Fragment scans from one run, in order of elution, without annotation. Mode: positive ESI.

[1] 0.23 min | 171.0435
m/z = 56.965, 61.029, 73.029, 85.029, 88.953, 89.007, 95.007, 96.015, 97.028, 97.991, 98.013, 98.975, 101.007, 104.012, 110.013, 110.975, 116.986, 119.018, 120.032, 127.039, 128.023, 128.986, 130.017, 137.028, 140.002, 146.997, 148.027, 151.039, 158.013
Relative = 7, 2, 12, 4, 6, 4, 2, 5, 4, 4, 4, 9, 9, 3, 37, 4, 6, 58, 3, 3, 100, 6, 4, 24, 5, 4, 6, 4, 2

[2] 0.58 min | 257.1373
m/z = 71.050, 91.894, 92.006, 94.066, 95.049, 99.044, 108.087, 111.081, 121.065, 153.092, 179.106, 193.087, 197.080, 240.154, 247.805, 257.137
Relative = 8, 6, 7, 10, 14, 9, 7, 19, 13, 9, 7, 14, 10, 12, 7, 100

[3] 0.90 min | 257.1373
m/z = 63.095, 85.065, 89.060, 93.070, 95.049, 99.044, 102.067, 107.086, 109.065, 111.044, 111.081, 121.064, 123.080, 167.107, 175.075, 179.107, 209.117, 221.118, 239.092, 239.127, 257.136
Relative = 6, 7, 8, 6, 6, 8, 6, 6, 6, 7, 12, 6, 9, 6, 8, 9, 8, 11, 8, 12, 100

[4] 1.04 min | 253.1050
m/z = 91.890, 121.040, 193.084, 235.109, 253.103
Relative = 7, 6, 93, 42, 100

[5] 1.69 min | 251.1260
m/z = 56.011, 105.105, 191.069, 251.125
Relative = 5, 7, 8, 100

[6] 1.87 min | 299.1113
m/z = 71.050, 81.034, 91.890, 95.049, 99.044, 121.101, 123.042, 194.058, 197.081, 209.081, 221.081, 223.096, 239.125, 263.092, 281.137, 299.111
Relative = 5, 12, 6, 6, 9, 5, 5, 10, 7, 4, 7, 5, 9, 8, 16, 100

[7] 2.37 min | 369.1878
m/z = 64.905, 66.996, 95.049, 99.044, 167.993, 230.139, 351.180, 369.189
Relative = 5, 5, 11, 7, 6, 8, 12, 100

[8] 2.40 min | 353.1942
m/z = 95.049, 139.853, 193.084, 326.968, 353.194
Relative = 8, 5, 5, 5, 100

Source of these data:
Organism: Homo sapiens
MS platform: Q Exactive
Run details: material: skin swab
Dataset: Pharm vs Control Skin study
